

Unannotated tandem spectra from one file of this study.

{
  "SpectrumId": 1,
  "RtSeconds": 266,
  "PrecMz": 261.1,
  "mzs": [50.5, 53.6, 59.6, 78.0, 106.5, 117.8, 117.8, 151.3, 251.5],
  "intensities": [787, 855, 768, 875, 835, 784, 869, 795, 1000]
}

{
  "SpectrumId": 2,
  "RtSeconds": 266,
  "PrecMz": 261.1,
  "mzs": [51.4, 59.8, 61.9, 65.3, 75.5, 83.7, 107.8, 109.1, 113.6, 177.0, 190.8, 193.0, 220.1, 220.1],
  "intensities": [620, 645, 604, 659, 555, 577, 578, 654, 593, 579, 593, 1000, 705, 650]
}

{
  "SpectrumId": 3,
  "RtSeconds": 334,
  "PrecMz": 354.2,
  "mzs": [61.7, 70.2, 71.7, 78.8, 119.3, 216.6, 303.0, 304.3, 354.2],
  "intensities": [67, 66, 63, 65, 81, 265, 77, 78, 1000]
}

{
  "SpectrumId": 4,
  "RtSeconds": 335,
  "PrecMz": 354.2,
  "mzs": [59.7, 67.0, 67.4, 87.4, 97.9, 138.5, 141.2, 164.5, 172.1, 186.6, 193.5, 210.2, 220.1, 293.8],
  "intensities": [611, 527, 557, 654, 722, 665, 588, 686, 560, 619, 581, 617, 1000, 731]
}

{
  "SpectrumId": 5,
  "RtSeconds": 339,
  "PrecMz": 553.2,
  "mzs": [62.6, 64.5, 88.6, 98.4, 122.3, 183.7, 186.0, 191.3, 215.1, 224.0, 252.7, 304.2, 357.1, 380.0, 391.1, 399.1, 423.1, 507.2],
  "intensities": [39, 41, 39, 42, 45, 44, 50, 42, 360, 42, 43, 49, 211, 48, 229, 160, 60, 1000]
}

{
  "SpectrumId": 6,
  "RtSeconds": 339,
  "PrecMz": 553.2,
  "mzs": [52.0, 52.4, 54.8, 58.6, 62.6, 125.1, 168.9, 220.1, 291.6, 357.1, 382.0, 391.1, 468.9, 507.2],
  "intensities": [106, 110, 106, 147, 113, 133, 131, 173, 127, 1000, 122, 276, 117, 248]
}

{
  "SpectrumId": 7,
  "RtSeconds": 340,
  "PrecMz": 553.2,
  "mzs": [52.0, 55.2, 57.4, 77.9, 139.4, 141.8, 327.8, 357.1, 391.1, 404.0, 449.2, 507.2],
  "intensities": [188, 177, 194, 166, 192, 207, 240, 380, 1000, 203, 328, 752]
}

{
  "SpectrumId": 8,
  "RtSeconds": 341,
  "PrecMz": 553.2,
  "mzs": [51.1, 69.0, 84.7, 97.6, 119.1, 175.5, 214.2, 219.4, 220.1, 446.6],
  "intensities": [612, 668, 667, 690, 625, 715, 712, 668, 1000, 729]
}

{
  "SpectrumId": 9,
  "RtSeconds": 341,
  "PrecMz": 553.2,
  "mzs": [59.5, 68.9, 79.3, 90.2, 111.8, 125.5, 164.1, 215.1, 304.2, 391.1, 423.1, 430.7, 507.2],
  "intensities": [30, 28, 33, 30, 35, 32, 29, 185, 44, 243, 62, 33, 1000]
}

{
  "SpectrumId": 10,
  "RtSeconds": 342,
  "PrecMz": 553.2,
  "mzs": [77.2, 111.8, 116.0, 131.4, 168.9, 220.1, 252.3],
  "intensities": [824, 833, 858, 923, 1000, 873, 861]
}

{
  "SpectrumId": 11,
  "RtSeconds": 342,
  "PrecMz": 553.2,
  "mzs": [55.2, 69.6, 90.4, 100.7, 108.5, 154.6, 205.1, 215.3, 234.0, 234.8, 304.2, 390.7, 391.1, 507.2],
  "intensities": [38, 43, 43, 43, 49, 39, 42, 321, 40, 43, 89, 43, 332, 1000]
}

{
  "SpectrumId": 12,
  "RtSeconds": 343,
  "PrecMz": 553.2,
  "mzs": [53.5, 58.5, 99.2, 119.3, 214.0, 216.2, 219.2, 220.1, 220.1, 391.1, 449.2, 507.2],
  "intensities": [414, 518, 491, 465, 456, 453, 422, 623, 549, 666, 703, 1000]
}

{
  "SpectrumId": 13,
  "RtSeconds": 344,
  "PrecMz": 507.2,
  "mzs": [53.8, 69.1, 78.5, 93.4, 97.9, 113.3, 188.9, 196.3, 207.2, 215.7, 220.1, 266.1, 307.1, 507.2],
  "intensities": [138, 136, 143, 156, 165, 164, 162, 148, 178, 146, 182, 1000, 763, 224]
}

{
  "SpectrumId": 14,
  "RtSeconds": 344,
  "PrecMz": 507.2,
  "mzs": [69.7, 76.9, 112.0, 112.7, 131.7, 163.3, 169.4, 220.1, 259.7],
  "intensities": [562, 579, 609, 542, 566, 663, 528, 1000, 754]
}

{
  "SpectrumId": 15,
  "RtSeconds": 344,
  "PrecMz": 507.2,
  "mzs": [58.8, 61.4, 67.1, 147.1, 215.3, 215.3, 266.1, 304.2, 307.1, 435.2, 507.2],
  "intensities": [27, 25, 27, 29, 171, 51, 253, 35, 360, 53, 1000]
}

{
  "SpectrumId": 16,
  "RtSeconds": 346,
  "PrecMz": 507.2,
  "mzs": [55.7, 57.0, 107.4, 113.7, 130.6, 143.3, 217.8, 220.1, 286.0, 337.0, 478.2, 500.5],
  "intensities": [474, 471, 554, 551, 543, 557, 594, 1000, 557, 548, 540, 587]
}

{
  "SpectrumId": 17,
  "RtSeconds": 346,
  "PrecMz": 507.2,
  "mzs": [61.0, 69.1, 70.0, 75.5, 78.9, 102.5, 115.6, 163.4, 215.3, 266.1, 304.3, 307.1, 384.4, 507.2],
  "intensities": [41, 45, 40, 44, 44, 39, 41, 41, 326, 286, 61, 417, 58, 1000]
}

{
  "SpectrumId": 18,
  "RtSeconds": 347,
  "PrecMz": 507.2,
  "mzs": [137.1, 141.8, 151.0, 151.1, 163.1, 171.1, 175.1, 189.1, 203.1, 215.3, 221.1, 241.1, 259.1, 266.1, 304.2, 307.1, 326.8, 507.2],
  "intensities": [799, 89, 448, 277, 436, 88, 154, 108, 596, 473, 536, 95, 98, 97, 109, 330, 96, 1000]
}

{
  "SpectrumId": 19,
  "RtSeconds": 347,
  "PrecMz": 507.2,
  "mzs": [56.9, 91.1, 94.0, 95.3, 103.1, 105.1, 107.0, 111.0, 128.1, 135.1, 137.1, 143.1, 143.3, 151.0, 151.1, 151.1, 175.1, 186.8],
  "intensities": [127, 184, 137, 114, 474, 221, 216, 145, 209, 127, 1000, 109, 117, 817, 136, 117, 190, 129]
}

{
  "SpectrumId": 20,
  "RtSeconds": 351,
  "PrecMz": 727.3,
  "mzs": [53.1, 72.1, 73.7, 128.1, 158.6, 174.0, 174.2, 174.4, 175.0, 250.0, 257.8, 304.3, 367.2, 379.1, 395.2, 545.2, 547.2, 727.3],
  "intensities": [35, 33, 41, 34, 38, 37, 34, 44, 1000, 34, 35, 67, 75, 40, 391, 61, 80, 610]
}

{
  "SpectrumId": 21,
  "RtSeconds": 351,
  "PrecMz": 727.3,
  "mzs": [59.9, 81.7, 85.0, 108.3, 114.4, 145.1, 152.1, 174.0, 175.0, 264.0, 378.5, 395.2, 435.5, 706.1],
  "intensities": [68, 78, 76, 92, 81, 82, 74, 79, 1000, 67, 122, 304, 77, 80]
}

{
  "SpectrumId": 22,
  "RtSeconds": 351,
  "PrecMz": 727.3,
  "mzs": [64.4, 91.2, 100.3, 122.2, 169.6, 215.3, 220.7, 392.9, 491.8, 635.8],
  "intensities": [143, 143, 160, 132, 123, 1000, 120, 133, 151, 163]
}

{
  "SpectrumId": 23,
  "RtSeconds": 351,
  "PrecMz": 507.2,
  "mzs": [50.2, 51.9, 59.8, 66.4, 72.4, 129.6, 129.7, 131.6, 220.1],
  "intensities": [531, 602, 508, 526, 725, 637, 557, 512, 1000]
}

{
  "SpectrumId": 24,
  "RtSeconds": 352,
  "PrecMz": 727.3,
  "mzs": [51.2, 56.9, 95.6, 98.2, 114.7, 175.0, 304.2, 379.1, 389.7, 395.2, 572.8, 727.3],
  "intensities": [74, 67, 76, 77, 73, 1000, 160, 101, 85, 422, 79, 720]
}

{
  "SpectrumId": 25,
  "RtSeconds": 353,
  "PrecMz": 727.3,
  "mzs": [51.6, 54.1, 67.9, 72.4, 77.4, 82.2, 94.0, 107.1, 163.2, 180.9, 185.3, 191.9, 220.1, 232.8, 250.5, 467.0, 519.0, 712.4],
  "intensities": [809, 752, 755, 779, 797, 783, 904, 818, 933, 756, 864, 761, 967, 856, 879, 828, 1000, 933]
}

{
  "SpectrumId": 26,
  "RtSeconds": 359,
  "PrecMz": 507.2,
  "mzs": [51.1, 58.5, 60.2, 86.9, 169.9, 215.3, 221.8, 238.1, 266.1, 304.2, 307.1, 330.0, 347.7, 370.8, 430.2, 489.9, 507.2],
  "intensities": [108, 126, 113, 107, 129, 752, 114, 229, 174, 133, 447, 110, 112, 126, 139, 120, 1000]
}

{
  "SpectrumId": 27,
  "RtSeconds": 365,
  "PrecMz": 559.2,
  "mzs": [71.5, 72.4, 90.7, 115.4, 159.0, 174.0, 220.1, 220.8, 295.0, 421.7],
  "intensities": [243, 249, 225, 206, 276, 1000, 338, 234, 222, 241]
}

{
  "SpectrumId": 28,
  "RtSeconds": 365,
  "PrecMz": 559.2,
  "mzs": [71.6, 84.3, 84.8, 87.6, 96.3, 108.2, 110.3, 135.1, 159.0, 174.0, 215.1, 229.1, 233.2, 264.7, 304.3, 332.9, 380.2, 559.2],
  "intensities": [125, 101, 107, 116, 105, 120, 99, 99, 112, 845, 885, 240, 130, 112, 224, 119, 231, 1000]
}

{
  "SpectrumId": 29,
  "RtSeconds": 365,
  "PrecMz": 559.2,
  "mzs": [50.6, 74.9, 75.1, 101.0, 112.9, 117.8, 159.0, 220.1, 451.4],
  "intensities": [650, 671, 698, 723, 829, 753, 1000, 947, 735]
}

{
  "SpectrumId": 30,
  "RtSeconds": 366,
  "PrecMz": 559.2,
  "mzs": [50.8, 52.3, 142.7, 149.9, 159.0, 174.0, 215.1, 229.1, 304.2, 304.3, 310.5, 559.2],
  "intensities": [144, 155, 140, 141, 164, 211, 1000, 175, 151, 202, 150, 632]
}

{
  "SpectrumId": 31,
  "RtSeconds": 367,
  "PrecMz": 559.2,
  "mzs": [73.2, 76.4, 130.9, 180.5, 220.1, 242.3, 262.6],
  "intensities": [723, 627, 523, 548, 1000, 577, 600]
}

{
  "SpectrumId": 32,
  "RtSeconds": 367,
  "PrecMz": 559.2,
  "mzs": [70.6, 96.7, 118.9, 156.5, 157.7, 160.3, 161.8, 215.1, 304.2, 559.2],
  "intensities": [125, 109, 115, 141, 130, 111, 122, 1000, 216, 208]
}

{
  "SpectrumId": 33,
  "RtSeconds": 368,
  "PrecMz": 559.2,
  "mzs": [60.4, 63.1, 72.5, 86.3, 215.1, 232.0, 261.7, 273.4, 316.1],
  "intensities": [876, 786, 903, 952, 926, 900, 883, 1000, 912]
}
